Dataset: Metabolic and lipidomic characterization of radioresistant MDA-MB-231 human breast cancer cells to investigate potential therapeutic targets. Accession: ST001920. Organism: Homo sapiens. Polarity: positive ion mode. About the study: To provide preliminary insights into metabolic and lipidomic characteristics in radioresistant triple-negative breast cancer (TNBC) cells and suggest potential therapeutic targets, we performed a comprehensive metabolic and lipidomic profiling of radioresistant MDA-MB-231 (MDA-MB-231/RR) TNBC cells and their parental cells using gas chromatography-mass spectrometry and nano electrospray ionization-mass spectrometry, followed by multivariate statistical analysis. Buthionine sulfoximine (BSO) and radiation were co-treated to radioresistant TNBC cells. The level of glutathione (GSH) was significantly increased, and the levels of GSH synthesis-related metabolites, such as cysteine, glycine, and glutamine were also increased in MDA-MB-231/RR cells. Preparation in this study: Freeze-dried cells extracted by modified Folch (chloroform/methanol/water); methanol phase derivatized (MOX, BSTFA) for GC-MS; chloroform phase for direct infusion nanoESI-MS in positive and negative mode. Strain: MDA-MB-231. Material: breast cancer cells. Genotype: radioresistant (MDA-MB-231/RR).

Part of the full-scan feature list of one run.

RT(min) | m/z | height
1.30 | 687.2 | 2.5e4
1.30 | 1033.0 | 2.3e4
1.30 | 684.1 | 2.3e4
1.30 | 834.9 | 2.1e4
1.30 | 757.8 | 2.1e4
1.30 | 752.4 | 2.1e4
1.30 | 684.8 | 2.0e4
1.30 | 628.0 | 2.0e4
1.30 | 811.4 | 2.0e4
1.30 | 1019.6 | 1.9e4
1.30 | 780.5 | 1.9e4
1.30 | 813.2 | 1.9e4
1.30 | 784.8 | 3.6e4
1.30 | 796.4 | 2.9e4
1.30 | 814.6 | 2.7e4
1.30 | 703.2 | 2.6e4
1.30 | 607.0 | 2.5e4
1.30 | 763.3 | 2.1e4
1.30 | 746.5 | 3.3e4
1.30 | 733.5 | 2.9e4
1.30 | 809.3 | 2.5e4
1.30 | 758.6 | 3.6e4
1.30 | 1014.3 | 3.5e4
1.30 | 592.1 | 3.1e4
1.30 | 797.2 | 2.9e4
1.30 | 721.0 | 2.4e4
1.30 | 627.6 | 2.2e4
1.30 | 617.2 | 2.0e4
1.30 | 897.1 | 2.0e4
1.30 | 759.8 | 3.3e4
1.30 | 806.4 | 2.6e4
1.31 | 895.4 | 3.9e4
1.31 | 775.2 | 2.8e4
1.31 | 592.2 | 2.6e4
1.31 | 656.1 | 2.2e4
1.31 | 844.6 | 2.1e4
1.31 | 627.9 | 2.0e4
1.31 | 815.3 | 3.9e4
1.31 | 985.2 | 2.8e4
1.31 | 824.2 | 2.1e4
1.31 | 790.0 | 3.6e4
1.31 | 595.7 | 3.3e4
1.31 | 762.6 | 3.3e4
1.31 | 775.0 | 3.1e4
1.31 | 629.0 | 2.2e4
1.31 | 598.9 | 2.2e4
1.31 | 816.0 | 3.7e4
1.31 | 1039.1 | 2.3e4
1.31 | 656.4 | 2.0e4
1.31 | 579.6 | 2.9e4
1.31 | 704.4 | 2.8e4
1.31 | 616.1 | 2.7e4
1.31 | 704.0 | 2.7e4
1.31 | 812.7 | 2.4e4
1.31 | 1015.3 | 2.0e4
1.32 | 784.5 | 3.2e4
1.32 | 896.6 | 2.8e4
1.32 | 613.1 | 2.8e4
1.32 | 600.5 | 2.2e4
1.32 | 762.8 | 2.2e4
1.32 | 533.2 | 2.1e4
1.32 | 826.7 | 2.1e4
1.32 | 576.1 | 4.1e4
1.32 | 834.5 | 2.6e4
1.32 | 640.2 | 2.0e4
1.32 | 766.3 | 1.9e4
1.32 | 758.1 | 3.6e4
1.32 | 1035.1 | 2.8e4
1.32 | 815.8 | 2.6e4
1.32 | 640.8 | 2.2e4
1.32 | 825.0 | 2.9e4
1.32 | 808.3 | 2.6e4
1.32 | 823.9 | 2.8e4
1.32 | 797.3 | 2.7e4
1.32 | 623.2 | 2.5e4
1.32 | 584.5 | 2.3e4
1.33 | 896.0 | 3.1e4
1.33 | 799.6 | 2.9e4
1.33 | 1026.9 | 2.9e4
1.33 | 686.0 | 2.6e4
1.33 | 704.4 | 2.5e4
1.33 | 794.4 | 2.3e4
1.33 | 813.5 | 2.1e4
1.33 | 828.2 | 1.9e4
1.33 | 745.4 | 3.8e4
1.33 | 615.0 | 2.7e4
1.33 | 613.1 | 2.6e4
1.33 | 944.3 | 2.4e4
1.33 | 642.5 | 2.2e4
1.33 | 825.9 | 2.1e4
1.33 | 592.3 | 3.7e4
1.33 | 508.6 | 2.8e4
1.33 | 777.1 | 2.3e4
1.33 | 606.3 | 2.0e4
1.33 | 719.7 | 2.0e4
1.33 | 1038.3 | 1.9e4
1.33 | 720.0 | 3.0e4
1.33 | 985.5 | 2.7e4
1.33 | 773.0 | 2.4e4
1.33 | 835.8 | 2.1e4
1.33 | 708.0 | 2.0e4
1.34 | 774.8 | 2.8e4
1.34 | 613.3 | 2.4e4
1.34 | 599.2 | 2.2e4
1.34 | 823.4 | 2.1e4
1.34 | 758.4 | 3.5e4
1.34 | 832.4 | 2.8e4
1.34 | 820.8 | 2.7e4
1.34 | 577.0 | 2.6e4
1.34 | 825.1 | 2.5e4
1.34 | 987.6 | 2.2e4
1.34 | 628.6 | 2.0e4
1.34 | 759.7 | 3.6e4
1.34 | 798.4 | 2.9e4
1.34 | 645.0 | 2.2e4
1.34 | 843.3 | 2.0e4
1.34 | 537.4 | 2.0e4
1.34 | 684.1 | 2.8e4
1.34 | 596.2 | 2.5e4
1.34 | 835.5 | 2.4e4
1.34 | 1042.2 | 2.4e4
1.34 | 718.8 | 2.3e4
1.34 | 688.0 | 2.0e4
1.34 | 815.0 | 3.5e4
1.34 | 829.5 | 3.3e4
1.34 | 768.2 | 3.0e4
1.34 | 1035.4 | 2.7e4
1.34 | 631.1 | 2.4e4
1.34 | 624.1 | 2.2e4
1.34 | 1030.9 | 1.9e4
1.35 | 641.2 | 2.7e4
1.35 | 831.0 | 2.3e4
1.35 | 774.1 | 2.1e4
1.35 | 586.1 | 2.9e4
1.35 | 577.7 | 2.9e4
1.35 | 576.7 | 2.9e4
1.35 | 606.7 | 2.7e4
1.35 | 630.4 | 2.1e4
1.35 | 987.1 | 2.1e4
1.35 | 843.1 | 2.0e4
1.35 | 642.9 | 2.0e4
1.35 | 731.4 | 2.0e4
1.35 | 793.8 | 1.9e4
1.35 | 758.0 | 3.3e4
1.35 | 759.6 | 3.2e4
1.35 | 776.5 | 2.4e4
1.35 | 1015.0 | 2.2e4
1.35 | 684.8 | 2.1e4
1.35 | 1015.5 | 2.9e4
1.35 | 808.4 | 2.6e4
1.35 | 773.5 | 2.4e4
1.35 | 731.7 | 2.3e4
1.35 | 812.3 | 2.2e4
1.35 | 706.5 | 2.2e4
1.35 | 759.0 | 3.2e4
1.35 | 626.1 | 2.9e4
1.35 | 508.7 | 2.5e4
1.35 | 643.5 | 2.1e4
1.35 | 841.4 | 1.9e4
1.36 | 805.1 | 3.9e4
1.36 | 821.1 | 3.1e4
1.36 | 627.0 | 2.9e4
1.36 | 668.1 | 2.2e4
1.36 | 686.0 | 2.2e4
1.36 | 625.0 | 3.8e4
1.36 | 790.2 | 3.0e4
1.36 | 790.9 | 2.7e4
1.36 | 1034.8 | 2.7e4
1.36 | 583.1 | 2.2e4
1.36 | 594.0 | 3.9e4
1.36 | 624.9 | 3.0e4
1.36 | 895.4 | 3.8e4
1.36 | 687.8 | 2.4e4
1.36 | 805.7 | 2.3e4
1.36 | 828.8 | 2.1e4
1.36 | 763.5 | 1.9e4
1.36 | 816.8 | 3.9e4
1.36 | 816.3 | 3.3e4
1.36 | 612.0 | 3.1e4
1.36 | 733.0 | 2.2e4
1.36 | 641.4 | 2.2e4
1.36 | 564.0 | 2.2e4
1.36 | 766.5 | 2.0e4
1.36 | 485.0 | 2.0e4
1.37 | 609.0 | 4.1e4
1.37 | 1036.2 | 2.9e4
1.37 | 640.3 | 2.1e4
1.37 | 616.8 | 2.1e4
1.37 | 748.3 | 2.0e4
1.37 | 830.4 | 2.0e4
1.37 | 1037.7 | 2.0e4
1.37 | 823.7 | 3.1e4
1.37 | 591.0 | 2.9e4
1.37 | 799.4 | 2.4e4
1.37 | 735.4 | 2.3e4
1.37 | 1042.3 | 1.9e4
1.37 | 703.4 | 2.7e4
1.37 | 721.6 | 2.5e4
1.37 | 831.5 | 2.4e4
1.37 | 628.0 | 2.2e4
